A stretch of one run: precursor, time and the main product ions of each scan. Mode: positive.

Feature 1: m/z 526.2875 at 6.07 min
large | 104.1085, 107.0881, 109.0992, 119.0814, 124.0135, 142.0758, 150.0667, 155.0876, 168.0762, 176.1163, 194.9994, 198.9681, 205.1310, 231.2176, 266.8997, 285.2500, 312.6651, 354.2836, 381.2048, 385.2739, 391.1936, 403.0717, 435.1772, 448.7994, 452.1744, 481.2202, 481.2529, 489.2626

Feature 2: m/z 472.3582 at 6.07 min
large | 236.1493, 472.3625
small | 104.1071, 107.9672, 111.0766, 123.1182, 141.0505, 147.1228, 177.0790, 184.0695, 218.1377, 224.9539, 237.1479, 237.2208, 238.2303, 272.1930, 288.2021, 288.9256, 311.2573, 312.2544, 314.8543, 335.1631, 341.0696, 374.1848, 381.2631, 385.1707, 429.4040, 455.3517

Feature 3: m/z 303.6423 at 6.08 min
large | 104.1068, 184.0728, 240.1000
small | 91.0541, 105.0726, 105.1056, 112.9924, 120.0843, 126.0046, 135.1128, 136.9283, 159.1142, 161.0369, 162.9455, 166.0667, 167.0426, 180.0063, 181.0224, 192.9587, 210.0826, 210.9679, 212.2352, 244.0194, 267.1396, 274.1098, 291.0599, 294.1033, 299.1350

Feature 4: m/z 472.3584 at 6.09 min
large | 123.1137, 171.0423, 173.0209, 173.0690, 236.1463, 299.2563, 300.2610, 324.2562, 411.2952, 453.3589, 472.3610
small | 126.1364, 132.9608, 135.1171, 140.0545, 163.1501, 173.0864, 204.0572, 212.0980, 243.2351, 253.9853, 278.2474, 309.0815, 311.0862, 350.2671, 386.0881, 399.2598, 421.2841

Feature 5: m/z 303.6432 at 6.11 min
large | 91.0560, 118.0711, 130.9968, 136.9290, 141.0359, 153.0517, 161.0217, 171.0657, 175.1478, 187.1109, 188.1441, 188.9667, 191.0947, 198.9607, 211.0876, 212.2342, 213.0933, 224.1450, 228.1404, 236.9841, 239.0474, 243.2071, 244.0272, 244.2573, 253.0662, 280.9962, 296.0450, 299.1728

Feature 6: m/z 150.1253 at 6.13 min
large | 120.0809, 134.0959, 135.1036, 150.1262
small | 84.0030, 91.0543, 93.0707, 94.0692, 105.0568, 106.0643, 107.0742, 108.0658, 115.0526, 116.0838, 117.0692, 118.0661, 119.0732, 121.0796, 122.0148, 122.0970, 132.0881, 133.0850, 134.9858, 135.1291, 135.8659, 136.1059, 137.1028, 148.1068

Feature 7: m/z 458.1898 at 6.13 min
large | 102.9964, 127.0757, 136.0769, 136.1109, 143.0710, 145.0404, 146.0469, 147.0403, 164.1047, 192.1026, 224.1252, 225.1361, 242.1375
small | 97.0697, 112.9934, 113.0632, 116.0742, 121.0964, 137.1198, 144.1025, 165.1100, 173.1416, 193.1096, 308.0962, 328.1964, 349.1028, 359.1849, 398.3503

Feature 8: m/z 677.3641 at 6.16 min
large | 677.3730
small | 121.1074, 150.0996, 161.1383, 169.1065, 262.9250, 277.1337, 336.9291, 351.1923, 353.1835, 363.1299, 375.2132, 393.2430, 408.8981, 409.2256, 409.3087, 410.2039, 411.1831, 413.0416, 419.2777, 450.1958, 451.2690, 479.2900, 499.2218, 500.1694, 509.8881, 532.5183, 556.3297

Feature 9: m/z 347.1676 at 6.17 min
large | 233.0899, 289.1517
small | 133.1011, 157.0068, 170.0187, 173.0737, 177.0265, 194.9366, 195.0334, 196.1862, 222.1388, 228.0478, 230.0508, 234.1016, 234.9059, 235.0890, 244.1428, 251.1008, 252.1053, 267.0622, 277.1668, 290.1598, 303.2620, 307.1626, 331.1525, 331.2521, 331.2902, 335.2030

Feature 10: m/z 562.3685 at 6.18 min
large | 104.1077, 105.1094, 131.0800, 184.0724, 293.1480, 501.2866, 562.3765
small | 74.0789, 119.0881, 132.1026, 143.1146, 147.1158, 154.9689, 165.0987, 193.0658, 239.1254, 272.8735, 275.1532, 286.1587, 300.1928, 319.1814, 331.2220, 398.2322, 411.0144, 441.7196, 461.1445, 508.2859, 523.2371

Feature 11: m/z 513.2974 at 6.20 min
large | 513.3045
small | 104.1093, 129.0528, 139.0725, 171.1344, 185.0433, 194.9317, 213.1642, 214.1126, 223.0927, 227.0518, 242.0862, 243.2147, 248.9183, 249.1099, 249.1602, 258.0915, 283.0801, 289.1600, 293.1514, 384.0360, 393.0706, 400.8822, 414.9137, 421.2211, 444.1328, 457.2773, 491.4586

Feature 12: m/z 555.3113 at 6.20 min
large | 127.1135, 156.1034, 168.0769, 184.0713, 233.0898, 264.9337, 289.1541, 289.1971, 290.1602, 292.1899, 301.1814, 307.1693, 377.1444, 537.3255
small | 209.1070, 217.1050, 224.1046, 234.0899, 242.9137, 292.1590, 299.1677, 349.8185, 367.1966, 392.8851, 451.2071, 459.2537, 487.2893, 553.2844

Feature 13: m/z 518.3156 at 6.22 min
large | 104.1082, 146.9794, 313.2775, 459.2501, 460.2502
small | 107.9676, 119.0861, 147.9863, 177.1617, 179.1780, 196.0755, 236.1499, 250.1446, 279.9115, 297.1266, 304.9720, 314.0119, 314.2759, 339.2977, 356.9081, 417.2979, 431.2261, 457.2644, 483.2212, 503.1757, 515.3029, 516.3013, 518.3207

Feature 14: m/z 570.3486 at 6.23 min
large | 104.1076, 105.1082, 157.0997, 173.0770, 184.0729, 186.1414, 194.9984, 207.9991, 212.9901, 220.9370, 233.1956, 266.1468, 307.1201, 320.1855, 322.1650, 344.2094, 349.8894, 350.8953, 380.3011, 383.8451, 385.2720, 396.3011, 434.2207, 465.2978, 466.2953, 509.2676, 510.2757, 552.3442

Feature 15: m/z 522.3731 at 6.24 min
large | 184.0723, 236.1489
small | 107.9675, 118.0524, 121.0990, 130.0018, 133.1062, 144.0759, 145.1097, 146.9802, 163.1561, 187.0793, 207.1317, 216.1764, 224.1492, 242.0088, 243.1557, 256.0493, 306.9282, 332.2011, 339.2873, 384.2115, 398.8366, 403.2926, 417.2155, 417.2991, 418.3076, 463.2716

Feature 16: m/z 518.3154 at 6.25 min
large | 104.1075, 119.0839, 184.0753, 232.9251, 265.0795, 459.2465, 460.2614, 462.2997
small | 105.1204, 124.9998, 135.1205, 146.9808, 173.0245, 203.1496, 248.2500, 251.1306, 266.2523, 274.8862, 279.1493, 313.2644, 333.1885, 369.2360, 377.1289, 407.2269, 433.2574, 457.2756, 516.3138, 516.3635

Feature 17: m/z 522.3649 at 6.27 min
large | 184.0729, 185.0751, 236.1517
small | 98.9873, 124.9986, 130.1199, 153.1191, 165.1655, 198.0899, 215.9484, 246.9193, 258.1094, 274.9095, 279.1495, 282.9029, 286.8734, 292.1629, 296.0504, 307.0295, 308.2513, 339.2932, 340.2957, 355.1094, 391.2461, 433.2495, 504.3741, 520.2968, 520.3558

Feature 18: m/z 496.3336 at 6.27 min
large | 104.1096, 151.1553, 168.0838, 171.1163, 184.0717, 323.2626, 357.1451, 360.2132
small | 107.9697, 125.0132, 128.0240, 185.0705, 226.9650, 236.1456, 239.0797, 258.1157, 354.3410, 355.1245, 360.0810, 360.6779, 406.3762, 408.2841, 409.2861, 434.2691, 447.1665, 451.1778, 480.3774, 494.2718

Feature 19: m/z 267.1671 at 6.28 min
large | 98.9848, 107.0843, 130.0791, 134.9726, 136.9310
small | 91.0528, 99.1141, 118.9146, 119.0883, 131.0022, 139.9823, 162.9478, 179.1007, 182.9055, 189.0417, 191.0198, 197.0632, 206.9314, 208.9719, 224.1941, 239.0705

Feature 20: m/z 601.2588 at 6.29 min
large | 132.9890, 158.9584, 185.1326, 209.0437, 302.0730, 395.2120, 506.1708, 601.2660
small | 165.0846, 191.1434, 213.1090, 217.1167, 221.1528, 239.2303, 242.0769, 262.9193, 337.2603, 339.1911, 347.0248, 351.2343, 413.2653, 423.2002, 505.3517, 521.2501, 532.6760, 556.2575, 565.2907, 599.2349

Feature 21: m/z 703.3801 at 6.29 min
large | 265.9485, 294.9279, 347.9003, 370.8821, 379.1684, 393.1573, 396.2325, 414.8568, 418.8715, 441.1974, 447.2586, 466.3050, 489.2858, 504.1981, 518.2917, 523.1283, 527.0869, 545.2430, 555.0927, 572.2822, 581.4070, 613.4070, 623.1807, 633.2468, 642.1625, 643.0908, 683.3039, 701.4106

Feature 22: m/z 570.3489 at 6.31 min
large | 104.1072, 184.0730
small | 99.0485, 105.1093, 106.1081, 107.0985, 135.0787, 161.0932, 179.0631, 185.0760, 186.0776, 194.9342, 231.0224, 258.1052, 259.1506, 285.2336, 288.9260, 290.9491, 295.2490, 387.2937, 387.3289, 391.0052, 417.0442, 445.2655, 497.2000, 511.2741, 552.3354, 553.3462

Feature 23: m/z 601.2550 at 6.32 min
large | 104.1066, 107.0862, 131.0247, 145.1023, 179.1350, 194.9332, 198.9741, 215.1036, 242.1943, 262.9062, 262.9288, 301.1257, 330.6861, 339.2843, 357.1481, 363.1610, 364.2351, 413.2607, 432.2136, 478.7987, 500.1036, 507.3486, 518.2776, 541.2209, 545.2704, 557.2277, 561.3318, 581.3873

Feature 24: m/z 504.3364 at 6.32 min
large | 104.1066, 445.2697
small | 123.0404, 140.9562, 166.0693, 175.1143, 184.0697, 196.0054, 223.0924, 230.8005, 236.1403, 237.1476, 239.0885, 295.0986, 339.2843, 342.9361, 359.1896, 363.2861, 402.8166, 419.2989, 441.1300, 441.2493, 446.2682, 447.2816, 459.2444, 488.3568, 501.3951, 504.3368

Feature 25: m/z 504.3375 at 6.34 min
large | 104.1064, 445.2686
small | 129.0482, 133.0625, 139.0114, 141.0130, 146.9834, 168.0759, 237.2152, 250.0751, 261.1153, 277.1179, 328.9335, 337.1014, 357.1522, 361.1615, 363.1802, 363.2599, 371.1734, 395.8448, 421.1927, 432.7272, 441.1095, 444.3214, 446.1902, 446.2710, 447.2736, 459.2527

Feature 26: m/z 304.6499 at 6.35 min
large | 95.0512, 107.9656, 109.1016, 124.9982, 139.1100, 161.0428, 162.9518, 172.9564, 184.0699, 198.9618, 212.2295, 218.0355, 219.0947, 231.1334, 234.1203, 237.1172, 240.1010, 245.1110, 246.0535, 247.1630, 251.1147, 254.9972, 256.9704, 261.1667, 282.9762, 285.9300, 287.2372, 296.0603

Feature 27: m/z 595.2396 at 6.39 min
large | 264.9683, 282.9835, 300.9935, 577.2442, 595.2457
small | 104.1090, 107.9653, 127.1133, 146.9889, 156.1007, 203.0245, 228.9447, 246.9562, 266.9626, 276.9188, 295.1908, 319.0213, 325.1109, 328.1142, 331.2159, 347.0948, 357.0166, 357.1480, 451.0077, 508.2603, 528.3480, 535.2269, 550.4643

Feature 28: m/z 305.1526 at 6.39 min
large | 107.0882, 121.0988, 173.1316, 180.9562, 181.0820, 182.0901, 189.0030, 191.0249, 191.1817, 205.1255, 212.2322, 224.9243, 226.0210, 228.9567, 228.9868, 229.9697, 235.1290, 239.9539, 240.0957, 243.1150, 256.0457, 261.1346, 266.1105, 269.0992, 269.1384, 279.0525, 303.1736

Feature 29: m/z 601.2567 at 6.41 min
large | 601.2627
small | 104.1085, 157.0119, 160.0313, 171.1183, 183.1176, 209.1497, 212.1161, 218.1261, 221.1408, 226.9493, 273.0310, 275.1991, 285.1492, 287.1942, 293.0553, 301.0977, 303.1595, 320.2094, 329.1602, 330.9115, 343.0298, 348.8765, 413.0662, 420.3219, 538.2565, 584.3127, 598.2583

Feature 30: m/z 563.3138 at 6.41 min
large | 563.3206
small | 104.1068, 105.0692, 105.1059, 118.9728, 130.9904, 132.0998, 177.1611, 213.1550, 226.9553, 232.9367, 235.0434, 252.1371, 264.0624, 265.1437, 306.2270, 337.1665, 339.2271, 357.1340, 358.1564, 367.0737, 376.1663, 418.3372, 447.2324, 470.8141, 510.2390, 524.8173, 561.3029

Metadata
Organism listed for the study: Scleractinia
Acquired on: maXis
Preparation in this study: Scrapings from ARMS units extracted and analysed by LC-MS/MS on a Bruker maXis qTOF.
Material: ARMS unit scrapings
Method: maXis qTOF LC-MS
Setting: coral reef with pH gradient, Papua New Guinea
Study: Papua New Guinea pH gradient ARMS
